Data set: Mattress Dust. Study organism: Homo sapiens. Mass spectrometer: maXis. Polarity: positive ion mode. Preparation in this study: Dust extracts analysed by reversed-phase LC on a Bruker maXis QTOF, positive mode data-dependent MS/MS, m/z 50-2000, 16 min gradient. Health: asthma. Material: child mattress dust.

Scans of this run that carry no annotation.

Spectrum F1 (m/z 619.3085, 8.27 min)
strong (>30%): 619.310
medium (5-30%): 499.359 500.365
weak (<5%): 539.353

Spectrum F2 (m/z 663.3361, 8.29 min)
strong (>30%): 663.333
weak (<5%): 543.388

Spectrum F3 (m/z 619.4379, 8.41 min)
strong (>30%): 619.438
medium (5-30%): 539.999

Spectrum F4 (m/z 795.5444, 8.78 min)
strong (>30%): 795.542

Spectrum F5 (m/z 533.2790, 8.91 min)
strong (>30%): 531.385 533.279
weak (<5%): 433.150

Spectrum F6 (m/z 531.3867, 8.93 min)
strong (>30%): 531.386
weak (<5%): 433.154

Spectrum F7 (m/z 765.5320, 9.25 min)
strong (>30%): 765.530

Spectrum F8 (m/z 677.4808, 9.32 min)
strong (>30%): 677.481

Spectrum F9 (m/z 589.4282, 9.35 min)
strong (>30%): 589.427
weak (<5%): 411.361

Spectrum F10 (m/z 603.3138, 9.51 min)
strong (>30%): 603.314
medium (5-30%): 483.361
weak (<5%): 142.941 523.356

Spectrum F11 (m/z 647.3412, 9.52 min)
strong (>30%): 647.341
medium (5-30%): 527.393
weak (<5%): 528.392

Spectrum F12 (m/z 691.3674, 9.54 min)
strong (>30%): 691.367
medium (5-30%): 691.495

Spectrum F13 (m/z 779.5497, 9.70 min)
strong (>30%): 184.074 779.547

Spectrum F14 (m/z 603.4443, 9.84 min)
strong (>30%): 603.444

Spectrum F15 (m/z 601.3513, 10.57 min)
strong (>30%): 189.055 321.149
medium (5-30%): 135.044 161.065 161.096 190.058 253.160 322.156

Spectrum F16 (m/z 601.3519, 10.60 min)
strong (>30%): 189.055
medium (5-30%): 135.045 161.059 161.096 190.060 215.106 256.110 281.156 321.149 322.154
weak (<5%): 147.117 162.102 253.157 282.162 295.095

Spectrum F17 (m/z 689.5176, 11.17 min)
strong (>30%): 689.517
weak (<5%): 549.502

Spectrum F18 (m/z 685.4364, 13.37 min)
strong (>30%): 685.436
weak (<5%): 553.335
